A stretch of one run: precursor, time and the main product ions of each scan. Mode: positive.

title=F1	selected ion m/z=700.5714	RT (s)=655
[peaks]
184.072; 100,
124.995; 10,
264.268; 8,
252.268; 8,
634.294; 7,
186.132; 7,
185.074; 6,
82.936; 6,
157.071; 6,
443.455; 5,
649.392; 5,
240.181; 5,
588.391; 5,
607.548; 5,
580.036; 5,
682.550; 5,
698.948; 5,
521.507; 5,
86.092; 5,
99.076; 5,
120.964; 5,
247.144; 5,
367.315; 5,
507.388; 5,
211.202; 5,
236.811; 5,
311.225; 5,
588.440; 4
$$$$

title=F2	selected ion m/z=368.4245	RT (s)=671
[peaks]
368.426; 100,
324.330; 13,
159.111; 13,
176.064; 12,
324.176; 11,
251.199; 10,
127.044; 9,
184.023; 9,
233.218; 9,
265.149; 9,
177.049; 9,
330.173; 9,
99.039; 8,
272.151; 8,
244.863; 7,
116.966; 7,
338.328; 7,
271.175; 7,
314.179; 7,
233.155; 6,
324.387; 6,
255.137; 6,
181.074; 6,
325.325; 6,
130.158; 6,
242.114; 5,
156.982; 4,
340.023; 4
$$$$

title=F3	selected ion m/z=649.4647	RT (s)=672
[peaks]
647.450; 100,
649.464; 97,
213.076; 28,
535.323; 23,
477.315; 19,
536.315; 19,
589.438; 15,
537.346; 13,
647.623; 11,
590.444; 11,
423.198; 10,
264.266; 10,
133.084; 9,
195.065; 9,
262.248; 8,
214.077; 7,
588.541; 7,
282.129; 7,
535.384; 7,
161.133; 7,
591.389; 6,
364.709; 6,
103.053; 6,
176.085; 6,
646.633; 6,
538.339; 6,
82.942; 6,
185.114; 6
$$$$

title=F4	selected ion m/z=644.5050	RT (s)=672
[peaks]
213.074; 100,
535.319; 39,
253.070; 33,
211.061; 28,
231.081; 27,
181.046; 19,
235.055; 16,
214.080; 13,
193.045; 13,
195.066; 12,
194.055; 10,
207.063; 10,
588.538; 10,
209.083; 10,
475.302; 9,
255.085; 9,
55.044; 9,
536.334; 9,
195.918; 8,
162.156; 8,
236.062; 8,
642.521; 8,
272.081; 8,
311.070; 8,
123.111; 8,
163.072; 8,
185.095; 8,
225.072; 8
$$$$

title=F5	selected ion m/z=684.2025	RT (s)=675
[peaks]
359.028; 100,
355.069; 42,
429.090; 38,
341.016; 31,
431.087; 29,
225.037; 27,
360.024; 27,
239.092; 26,
281.050; 24,
430.080; 24,
299.064; 24,
615.505; 20,
223.068; 20,
342.024; 19,
149.044; 15,
226.038; 15,
342.988; 15,
297.103; 15,
356.073; 15,
224.069; 15,
205.048; 15,
169.990; 14,
221.087; 14,
123.120; 13,
361.026; 13,
682.584; 12,
147.067; 12,
195.131; 12
$$$$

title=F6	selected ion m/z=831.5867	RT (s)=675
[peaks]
831.586; 100,
184.071; 37,
829.566; 34,
828.551; 28,
164.935; 22,
295.116; 22,
355.145; 22,
215.048; 21,
147.003; 20,
284.055; 19,
243.161; 19,
641.128; 18,
829.457; 18,
688.625; 18,
303.126; 17,
770.548; 17,
210.048; 17,
261.218; 17,
645.499; 17,
104.099; 17,
183.067; 17,
300.067; 17,
356.110; 16,
708.505; 16,
426.266; 16,
773.565; 16,
272.148; 16,
149.091; 15
$$$$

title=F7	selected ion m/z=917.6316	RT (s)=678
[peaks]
917.628; 100,
914.735; 59,
913.652; 59,
782.602; 46,
780.537; 43,
623.562; 41,
173.039; 40,
427.177; 40,
254.058; 38,
889.264; 38,
310.283; 38,
913.597; 36,
761.482; 35,
399.232; 34,
915.668; 34,
872.996; 33,
261.109; 32,
851.713; 32,
305.109; 32,
351.102; 32,
219.204; 31,
108.085; 30,
576.500; 30,
502.280; 29,
595.439; 29,
352.111; 29,
407.179; 29,
783.971; 29
$$$$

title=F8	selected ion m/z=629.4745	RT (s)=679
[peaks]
629.472; 100,
317.206; 30,
318.208; 17,
373.236; 17,
179.140; 17,
313.269; 16,
301.712; 14,
118.080; 12,
137.134; 11,
147.009; 11,
315.187; 11,
339.041; 10,
319.229; 10,
339.292; 10,
458.308; 10,
317.152; 10,
134.092; 9,
168.994; 9,
582.087; 9,
177.115; 9,
208.059; 9,
295.221; 9,
324.290; 9,
340.294; 9,
445.425; 9,
497.244; 9,
56.892; 9,
311.036; 8
$$$$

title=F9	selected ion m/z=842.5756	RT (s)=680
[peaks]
842.572; 100,
781.563; 15,
346.166; 14,
364.181; 13,
365.185; 13,
839.639; 12,
723.488; 11,
782.545; 10,
347.172; 10,
780.558; 10,
157.118; 10,
122.073; 9,
575.478; 9,
124.088; 9,
146.982; 9,
787.551; 9,
840.500; 9,
721.473; 8,
211.202; 8,
300.168; 8,
822.543; 8,
840.611; 8,
158.968; 8,
722.479; 8,
784.589; 8,
251.085; 8,
777.843; 7,
783.572; 7
$$$$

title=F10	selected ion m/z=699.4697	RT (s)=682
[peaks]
184.071; 100,
631.512; 19,
193.190; 19,
631.474; 17,
125.102; 16,
446.689; 16,
695.625; 16,
126.127; 14,
243.089; 14,
203.124; 14,
360.995; 14,
521.474; 13,
352.268; 13,
696.622; 12,
178.170; 11,
588.532; 11,
605.673; 11,
493.411; 11,
643.575; 10,
576.476; 10,
643.520; 10,
124.996; 10,
145.995; 10,
583.460; 10,
629.491; 10,
641.513; 10,
173.929; 10,
645.417; 10
$$$$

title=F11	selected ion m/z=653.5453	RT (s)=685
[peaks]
225.074; 100,
207.064; 21,
243.086; 20,
264.121; 15,
179.069; 13,
161.058; 13,
226.076; 11,
355.209; 6,
133.061; 4,
189.054; 4,
262.106; 4,
282.129; 4,
151.076; 3,
208.067; 3,
265.126; 3,
192.137; 3,
197.081; 3,
317.204; 3,
544.367; 3,
193.134; 2,
339.291; 2,
184.069; 2
$$$$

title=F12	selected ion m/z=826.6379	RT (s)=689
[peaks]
307.079; 100,
381.153; 93,
325.091; 67,
279.088; 37,
308.082; 27,
263.092; 26,
217.087; 25,
477.323; 23,
345.218; 22,
645.491; 21,
770.481; 20,
661.473; 20,
757.526; 20,
335.147; 19,
388.242; 19,
233.076; 18,
389.204; 18,
289.076; 17,
399.144; 17,
382.157; 17,
189.086; 15,
235.091; 14,
186.094; 14,
309.084; 14,
383.169; 14,
447.279; 13,
659.543; 13,
707.483; 13
$$$$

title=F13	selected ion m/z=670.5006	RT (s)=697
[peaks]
670.502; 100,
558.376; 16,
559.391; 15,
447.251; 12,
283.264; 11,
321.208; 11,
203.129; 10,
446.245; 9,
115.069; 8,
276.117; 8,
333.211; 7,
388.298; 7,
204.141; 7,
252.300; 7,
602.943; 7,
281.171; 7,
553.430; 7,
315.187; 6,
332.182; 6,
512.899; 6,
139.106; 6,
294.211; 6,
171.120; 6,
515.454; 6,
311.293; 6,
668.550; 6,
177.084; 6,
255.979; 6
$$$$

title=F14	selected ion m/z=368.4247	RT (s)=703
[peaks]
368.424; 100,
324.324; 35,
325.331; 16,
211.092; 13,
158.963; 13,
104.006; 11,
327.174; 11,
123.114; 10,
231.131; 9,
254.984; 9,
215.135; 8,
172.072; 8,
355.217; 8,
307.143; 7,
198.094; 6,
245.180; 6,
366.378; 6,
213.070; 5,
183.845; 5
$$$$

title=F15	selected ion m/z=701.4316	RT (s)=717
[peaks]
645.368; 100,
184.072; 37,
646.371; 26,
645.459; 11,
647.371; 10,
355.070; 9,
624.387; 9,
631.504; 8,
124.996; 8,
341.230; 8,
586.452; 7,
510.174; 7,
203.126; 6,
155.107; 6,
205.080; 6,
299.066; 6,
234.179; 6,
480.248; 6,
528.246; 6,
685.634; 6,
542.542; 6,
568.316; 6,
227.136; 6,
309.293; 6,
605.479; 6,
645.177; 6,
248.124; 5,
448.292; 5
$$$$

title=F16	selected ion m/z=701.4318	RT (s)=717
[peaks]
645.367; 100,
184.072; 62,
646.374; 38,
185.071; 12,
355.069; 10,
647.377; 10,
361.241; 8,
699.646; 8,
631.494; 8,
516.470; 8,
568.341; 7,
200.133; 7,
299.065; 7,
266.997; 6,
340.291; 6,
633.509; 6,
625.393; 6,
645.460; 6,
139.078; 6,
184.101; 6,
306.322; 6,
647.672; 6,
684.572; 6,
645.509; 6,
299.075; 6,
132.085; 5,
146.982; 5,
427.313; 5
$$$$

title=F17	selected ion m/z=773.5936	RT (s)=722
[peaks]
184.070; 100,
267.088; 96,
771.619; 61,
773.595; 50,
136.119; 44,
771.559; 43,
575.504; 40,
341.153; 39,
164.008; 39,
285.095; 38,
664.415; 37,
333.276; 37,
311.257; 36,
173.117; 36,
477.355; 34,
196.002; 33,
325.082; 32,
355.285; 32,
770.546; 31,
221.080; 29,
233.078; 29,
289.072; 29,
603.387; 29,
247.082; 28,
336.105; 28,
493.286; 28,
704.558; 28,
141.047; 28
$$$$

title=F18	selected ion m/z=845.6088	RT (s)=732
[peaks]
845.612; 100,
146.978; 22,
779.554; 20,
780.551; 20,
843.640; 19,
209.155; 17,
259.165; 16,
781.540; 16,
189.089; 14,
733.474; 14,
721.472; 13,
237.116; 13,
279.087; 13,
658.500; 13,
291.947; 13,
101.067; 13,
251.955; 13,
279.113; 13,
297.143; 12,
728.595; 12,
147.025; 12,
493.324; 12,
297.102; 12,
534.241; 12,
633.467; 12,
777.536; 12,
157.115; 12,
216.913; 12
$$$$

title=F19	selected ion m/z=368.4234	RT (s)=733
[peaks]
368.424; 100,
324.324; 57,
213.112; 23,
325.335; 21,
160.118; 16,
268.190; 15,
218.066; 15,
119.082; 14,
151.136; 14,
176.060; 14,
160.888; 12,
185.103; 12,
198.127; 12,
297.219; 12,
268.311; 12,
254.118; 11,
211.043; 10,
105.069; 10,
280.167; 9,
323.399; 9,
147.112; 8,
233.139; 8,
109.096; 7,
129.019; 6,
166.119; 6
$$$$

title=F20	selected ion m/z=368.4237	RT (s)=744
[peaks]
368.425; 100,
324.322; 38,
162.050; 12,
107.079; 11,
158.965; 11,
124.084; 10,
162.998; 10,
129.100; 9,
230.150; 9,
325.316; 9,
93.066; 9,
107.999; 9,
151.007; 9,
202.101; 9,
212.232; 9,
313.182; 9,
184.058; 7,
167.969; 7,
366.143; 7,
99.088; 5,
192.053; 5,
313.710; 5,
247.029; 5,
116.942; 4
$$$$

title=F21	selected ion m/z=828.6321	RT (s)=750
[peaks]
828.630; 100,
391.281; 22,
164.010; 21,
101.069; 18,
510.384; 18,
783.469; 18,
148.930; 16,
363.177; 15,
825.557; 15,
509.341; 14,
560.508; 14,
611.461; 14,
184.068; 14,
392.293; 14,
575.437; 14,
825.606; 14,
146.980; 13,
282.281; 13,
326.094; 13,
480.337; 13,
647.601; 13,
227.114; 13,
610.457; 13,
635.496; 13,
368.210; 12,
759.589; 12,
526.994; 12,
608.028; 12
$$$$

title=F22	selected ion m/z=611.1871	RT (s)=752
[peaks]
355.069; 100,
147.062; 48,
344.980; 36,
221.083; 36,
357.066; 33,
239.099; 31,
240.094; 30,
286.013; 29,
299.068; 29,
149.046; 27,
418.988; 27,
282.054; 23,
285.008; 22,
356.072; 22,
419.996; 20,
415.060; 19,
373.113; 17,
400.979; 17,
227.032; 17,
291.110; 16,
322.074; 16,
416.040; 16,
285.786; 15,
267.002; 15,
281.048; 14,
293.887; 14,
119.032; 13,
265.282; 13
$$$$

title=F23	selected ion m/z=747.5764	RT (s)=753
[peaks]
747.577; 100,
745.564; 61,
184.073; 22,
605.551; 18,
633.420; 16,
635.459; 11,
745.715; 10,
636.444; 10,
131.030; 10,
169.136; 9,
601.997; 8,
241.063; 8,
516.412; 8,
607.555; 8,
325.218; 8,
538.526; 8,
618.417; 8,
265.253; 7,
390.746; 7,
451.310; 7,
637.454; 7,
202.090; 7,
243.075; 7,
242.072; 7,
323.296; 7,
596.532; 7,
185.079; 7,
194.996; 7
$$$$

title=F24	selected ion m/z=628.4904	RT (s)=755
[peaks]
560.500; 100,
561.507; 41,
562.495; 11,
105.069; 9,
250.252; 7,
95.085; 7,
315.957; 7,
282.245; 7,
327.225; 6,
474.489; 6,
626.672; 6,
313.277; 6,
139.141; 6,
371.166; 6,
585.523; 6,
313.731; 6,
555.672; 6,
214.226; 6,
355.278; 6,
576.963; 6,
528.260; 5,
626.311; 5,
90.976; 5,
333.995; 5,
560.580; 5,
469.509; 5,
625.474; 5,
117.052; 5
$$$$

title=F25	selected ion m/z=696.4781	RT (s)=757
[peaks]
560.504; 100,
561.503; 46,
694.630; 34,
99.039; 14,
330.260; 13,
297.213; 13,
162.996; 13,
181.053; 13,
211.153; 12,
364.179; 12,
632.565; 12,
398.751; 12,
578.530; 12,
253.070; 12,
267.735; 12,
235.064; 11,
302.832; 11,
299.300; 11,
186.830; 11,
303.261; 11,
483.018; 11,
223.953; 10,
309.286; 10,
539.010; 10,
198.867; 10,
275.206; 10,
286.025; 10,
162.053; 9
$$$$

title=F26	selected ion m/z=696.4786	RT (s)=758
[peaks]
560.501; 100,
561.503; 73,
694.620; 35,
189.002; 14,
253.071; 13,
209.073; 12,
175.129; 11,
558.482; 11,
181.049; 11,
693.269; 11,
163.069; 10,
437.232; 10,
158.923; 10,
173.018; 10,
388.881; 9,
395.273; 9,
203.126; 9,
354.240; 9,
235.888; 9,
693.512; 9,
279.190; 9,
333.301; 9,
443.255; 9,
694.493; 9,
161.060; 9,
107.042; 8,
176.069; 8,
252.761; 8
$$$$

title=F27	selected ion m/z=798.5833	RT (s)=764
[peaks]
798.585; 100,
602.596; 25,
184.072; 24,
357.356; 21,
177.115; 21,
264.263; 20,
561.494; 19,
738.578; 19,
688.461; 19,
701.599; 19,
796.590; 19,
611.472; 18,
218.930; 17,
738.502; 17,
117.086; 17,
484.949; 17,
495.331; 17,
528.862; 17,
151.109; 17,
182.046; 16,
377.175; 16,
518.449; 16,
631.368; 16,
687.460; 16,
712.726; 16,
796.546; 16,
135.111; 15,
152.005; 15
$$$$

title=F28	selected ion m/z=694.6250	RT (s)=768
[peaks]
253.067; 100,
181.048; 75,
694.624; 62,
309.133; 61,
209.079; 41,
235.057; 26,
207.065; 22,
327.141; 20,
560.501; 16,
561.504; 15,
101.071; 14,
210.232; 14,
162.057; 14,
218.926; 14,
430.106; 14,
170.210; 13,
189.051; 13,
371.160; 13,
80.946; 13,
191.064; 13,
383.213; 13,
284.261; 12,
134.016; 12,
135.086; 12,
190.019; 12,
225.072; 12,
226.956; 12,
303.135; 12
$$$$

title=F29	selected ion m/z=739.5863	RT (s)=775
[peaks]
241.069; 100,
164.010; 40,
575.503; 30,
221.040; 24,
597.491; 24,
239.234; 20,
169.049; 19,
259.085; 16,
143.073; 16,
695.459; 16,
123.138; 16,
239.120; 16,
385.178; 16,
87.042; 15,
120.962; 15,
242.073; 14,
239.053; 14,
257.061; 14,
261.178; 14,
223.055; 14,
435.252; 14,
243.102; 13,
650.615; 13,
284.279; 13,
295.908; 13,
438.422; 13,
223.950; 13,
314.341; 13
$$$$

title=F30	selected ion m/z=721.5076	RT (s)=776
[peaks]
685.435; 100,
184.070; 34,
542.489; 20,
607.503; 20,
214.148; 18,
120.960; 18,
607.382; 18,
719.482; 17,
185.128; 17,
707.415; 16,
335.216; 16,
218.930; 15,
387.996; 15,
85.096; 15,
577.511; 15,
258.315; 14,
87.041; 14,
164.007; 14,
605.747; 14,
664.457; 14,
517.614; 14,
539.965; 14,
659.539; 14,
135.086; 13,
209.116; 13,
575.260; 12,
560.514; 12,
575.513; 12
$$$$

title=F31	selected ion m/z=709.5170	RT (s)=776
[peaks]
607.393; 100,
551.329; 87,
495.265; 80,
663.460; 79,
608.391; 70,
552.329; 56,
664.456; 42,
665.462; 20,
639.493; 14,
496.270; 13,
707.460; 13,
706.512; 12,
440.203; 12,
640.512; 12,
707.516; 11,
346.035; 11,
364.365; 11,
231.915; 10,
610.392; 10,
609.397; 10,
226.947; 10,
287.169; 10,
124.080; 10,
337.207; 10,
101.065; 9,
215.161; 9,
251.940; 9,
554.336; 9
$$$$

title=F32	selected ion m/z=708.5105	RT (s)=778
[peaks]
551.325; 100,
607.389; 93,
663.451; 73,
608.393; 44,
552.330; 38,
664.458; 38,
495.268; 27,
184.075; 17,
439.201; 12,
609.398; 12,
665.461; 12,
553.335; 8,
705.524; 7,
708.515; 6,
496.271; 6,
294.317; 6,
663.382; 6,
117.086; 6,
591.490; 6,
87.038; 5,
327.336; 5,
485.265; 5,
592.363; 5,
694.499; 5,
225.980; 5,
607.966; 5,
499.166; 5,
706.685; 5
$$$$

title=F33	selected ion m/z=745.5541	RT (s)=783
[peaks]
745.555; 100,
617.510; 48,
241.070; 40,
601.514; 35,
83.058; 33,
606.540; 24,
633.429; 24,
605.554; 22,
686.464; 22,
727.625; 22,
618.514; 20,
637.472; 20,
604.545; 18,
87.041; 18,
149.059; 18,
685.435; 17,
239.054; 17,
293.161; 17,
146.981; 17,
606.406; 16,
179.067; 16,
186.075; 16,
200.116; 16,
566.273; 16,
439.216; 15,
607.405; 15,
184.067; 15,
198.080; 15
$$$$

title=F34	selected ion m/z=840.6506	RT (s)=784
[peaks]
297.095; 100,
279.083; 49,
409.223; 18,
261.073; 14,
179.121; 11,
298.097; 10,
840.647; 10,
226.949; 9,
280.086; 9,
233.079; 9,
251.090; 8,
673.469; 8,
177.108; 8,
189.083; 7,
651.488; 7,
780.558; 7,
181.127; 6,
380.254; 6,
388.978; 6,
207.122; 6,
410.225; 6,
279.122; 6,
200.113; 6,
217.083; 6,
617.506; 6,
174.101; 6,
780.579; 6,
117.090; 6
$$$$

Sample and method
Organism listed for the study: Homo sapiens
Instrument: maXis
Preparation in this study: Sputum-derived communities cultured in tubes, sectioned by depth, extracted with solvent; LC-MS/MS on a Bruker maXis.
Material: sputum culture section
Treatment: untreated
Project: 3D WinCF Tubes
Repository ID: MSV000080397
